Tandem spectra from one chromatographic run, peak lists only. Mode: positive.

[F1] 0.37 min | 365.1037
62.9294 = 406
72.0776 = 243
81.0431 = 578
93.0436 = 999
110.0687 = 469
153.9691 = 235
177.0531 = 221

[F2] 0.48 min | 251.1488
54.0229 = 437
55.0303 = 272
56.0385 = 784
66.0207 = 139
68.0342 = 84
70.0496 = 80
81.0286 = 999
82.0356 = 253
83.0433 = 857
93.0270 = 221
94.0293 = 119
95.0388 = 68
106.0395 = 84
110.0473 = 159

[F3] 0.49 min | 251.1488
51.0129 = 108
54.0227 = 365
55.0303 = 257
56.0377 = 713
57.0403 = 140
66.0208 = 131
68.0375 = 116
70.0502 = 226
81.0286 = 999
82.0350 = 534
83.0447 = 542
93.0249 = 331
95.0395 = 150
109.0557 = 115

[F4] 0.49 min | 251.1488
53.0247 = 165
53.9253 = 127
54.0214 = 243
54.0287 = 206
55.0289 = 392
56.0376 = 793
66.0203 = 180
67.0203 = 193
70.0487 = 169
81.0268 = 999
82.0357 = 489
83.0446 = 644
93.0265 = 592
110.0482 = 146

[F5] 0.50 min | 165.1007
51.0102 = 366
52.0064 = 487
53.0274 = 410
54.0223 = 514
61.9989 = 321
63.0112 = 279
65.0239 = 385
67.0374 = 317
77.0226 = 336
78.0147 = 261
80.0326 = 999
81.0332 = 667
92.0271 = 255
94.0459 = 424

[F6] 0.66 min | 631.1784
81.0438 = 136
143.9730 = 272
144.9807 = 313
145.9741 = 204
171.9907 = 999
172.9981 = 179
173.9895 = 427
199.0039 = 94
200.9992 = 117
256.0000 = 322
257.0004 = 91
257.9958 = 227
347.0522 = 184
349.0504 = 117

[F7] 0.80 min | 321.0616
57.0317 = 435
61.0101 = 999
68.9650 = 418
75.0246 = 501
95.0592 = 485
98.9738 = 329
103.0562 = 300
110.9691 = 387
115.0465 = 275
122.0731 = 480
130.0621 = 669
146.0751 = 246
170.0726 = 295
178.0416 = 276

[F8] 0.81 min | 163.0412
51.0236 = 999
57.9862 = 162
58.9935 = 244
63.0210 = 364
64.0160 = 154
65.0371 = 214
77.0114 = 237
77.0378 = 484
78.0317 = 247
78.0410 = 245
78.9833 = 270
80.0476 = 325
94.0616 = 139
106.0597 = 221

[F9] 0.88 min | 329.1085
54.0240 = 343
55.0314 = 999
69.0329 = 321
80.0339 = 105
81.0309 = 479
82.0374 = 656
96.0371 = 187
110.0502 = 220
113.0086 = 272
114.0143 = 100
119.0372 = 102
123.0551 = 254
126.0118 = 162
144.0238 = 94

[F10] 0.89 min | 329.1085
54.0264 = 182
55.0340 = 999
56.0357 = 103
65.0288 = 59
69.0341 = 334
81.0325 = 506
82.0409 = 294
93.0289 = 104
106.0476 = 74
110.0545 = 140
115.0073 = 67
123.0626 = 127
133.0569 = 58
147.0703 = 46

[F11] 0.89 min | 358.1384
55.0079 = 489
55.0332 = 413
61.0009 = 515
71.0521 = 393
98.0452 = 592
107.0337 = 999
109.0576 = 614
118.0470 = 388
124.0599 = 453
133.0551 = 420
134.0490 = 430
158.0296 = 428
167.0501 = 900
191.0405 = 790

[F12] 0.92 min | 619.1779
145.0547 = 138
208.9843 = 999
209.9865 = 103
210.9822 = 467
211.9834 = 32
226.9901 = 23
236.9869 = 703
237.9881 = 53
238.9838 = 386
239.9825 = 34
250.9840 = 26
355.0494 = 237
356.0534 = 48
357.0490 = 114

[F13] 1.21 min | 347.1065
58.0548 = 307
77.0284 = 144
85.0253 = 430
95.9910 = 229
103.0235 = 277
116.0306 = 347
118.0530 = 190
130.0467 = 999
167.0423 = 195
186.0984 = 93
197.0883 = 44
200.9342 = 252
230.0603 = 183

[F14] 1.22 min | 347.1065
63.9318 = 300
76.9468 = 144
77.0241 = 560
107.0352 = 198
112.8817 = 250
115.0395 = 307
130.0471 = 999

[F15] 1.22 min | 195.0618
54.0253 = 78
63.9347 = 999
65.9320 = 212
77.0319 = 103
78.9555 = 358
88.0185 = 89
101.0298 = 72
113.0180 = 44
128.0301 = 40
154.0434 = 24

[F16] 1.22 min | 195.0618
51.0172 = 62
55.0123 = 217
63.9360 = 999
65.9306 = 321
75.0128 = 81
76.0203 = 83
77.0294 = 351
78.9567 = 255
80.0352 = 51
87.0117 = 141
98.0443 = 151
113.0236 = 40
127.0339 = 125
143.0495 = 164

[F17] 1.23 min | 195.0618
55.0110 = 77
55.9264 = 93
57.0625 = 74
63.9357 = 999
64.9333 = 131
65.0319 = 75
65.9318 = 125
78.0235 = 80
78.9566 = 117
79.9582 = 100
102.0301 = 94
113.0430 = 85
141.0386 = 76
166.0465 = 73

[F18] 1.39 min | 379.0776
57.0514 = 86
69.0622 = 63
70.0565 = 999
82.0424 = 116
91.0422 = 183
93.0422 = 94
103.0423 = 104
104.0368 = 68
124.0048 = 106
167.0366 = 91
232.7785 = 143
253.0442 = 79
288.0739 = 67
291.1119 = 60

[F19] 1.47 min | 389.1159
65.0201 = 266
67.0374 = 354
78.9457 = 999
80.9388 = 286
97.0614 = 382
130.0334 = 951
131.0312 = 225
140.0488 = 266
149.9587 = 222
154.0211 = 224
159.0328 = 211
165.0439 = 282
168.0169 = 471
302.0644 = 224

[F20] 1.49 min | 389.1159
55.0102 = 999
69.0185 = 571
73.0175 = 602
86.0816 = 449
94.0258 = 500
113.0413 = 571
118.0335 = 421
122.0385 = 488
130.0435 = 412
146.0368 = 597
158.0558 = 380
169.0391 = 543
232.0310 = 382
236.0670 = 383

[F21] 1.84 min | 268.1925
51.0234 = 274
66.0467 = 208
77.0384 = 574
80.0489 = 230
91.0533 = 643
92.0491 = 163
107.0602 = 161
117.0583 = 291
118.0640 = 435
139.0525 = 175
166.0639 = 262
167.0719 = 999
168.0780 = 645
169.0849 = 169

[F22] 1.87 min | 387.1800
65.0293 = 24
77.0297 = 393
78.0350 = 38
79.0453 = 346
80.0489 = 50
91.0428 = 59
92.0441 = 20
93.0324 = 21
93.0572 = 22
103.0404 = 172
104.0447 = 56
105.0578 = 999
106.0603 = 96

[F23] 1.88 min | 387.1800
51.0170 = 27
57.0269 = 28
77.0293 = 296
78.0314 = 66
79.0446 = 340
80.0492 = 32
91.0413 = 32
103.0428 = 198
105.0580 = 999
106.0598 = 119
182.0582 = 36

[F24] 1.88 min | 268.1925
51.0159 = 270
65.0314 = 407
77.0301 = 628
80.0387 = 334
91.0441 = 385
92.0533 = 249
106.0536 = 318
107.0488 = 277
117.0435 = 557
118.0516 = 880
128.0486 = 467
167.0526 = 999
168.0602 = 386
182.0729 = 324

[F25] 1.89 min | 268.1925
53.0309 = 165
65.0301 = 282
66.0378 = 446
77.0298 = 476
80.0390 = 295
91.0425 = 241
93.0447 = 199
117.0409 = 255
118.0514 = 278
140.0459 = 195
154.0511 = 180
167.0535 = 999
168.0590 = 544
181.0551 = 261

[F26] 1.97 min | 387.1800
51.0171 = 43
65.0306 = 23
69.0265 = 45
77.0310 = 456
78.0327 = 88
79.0448 = 494
80.0482 = 42
88.0108 = 95
91.0455 = 146
103.0434 = 249
104.0434 = 25
105.0579 = 999
106.0637 = 47
166.0402 = 22

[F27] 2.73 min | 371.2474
156.0782 = 24
157.0878 = 175
158.0939 = 71
181.0800 = 23
182.0940 = 77
184.1109 = 165
198.1256 = 20
310.1369 = 26
324.1640 = 24
325.1690 = 117
326.1668 = 52
339.1856 = 999
340.1897 = 270
341.1924 = 33

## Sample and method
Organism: Antarctic bacteria
Instrument: Agilent QTOF
Sample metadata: medium: YES
Title: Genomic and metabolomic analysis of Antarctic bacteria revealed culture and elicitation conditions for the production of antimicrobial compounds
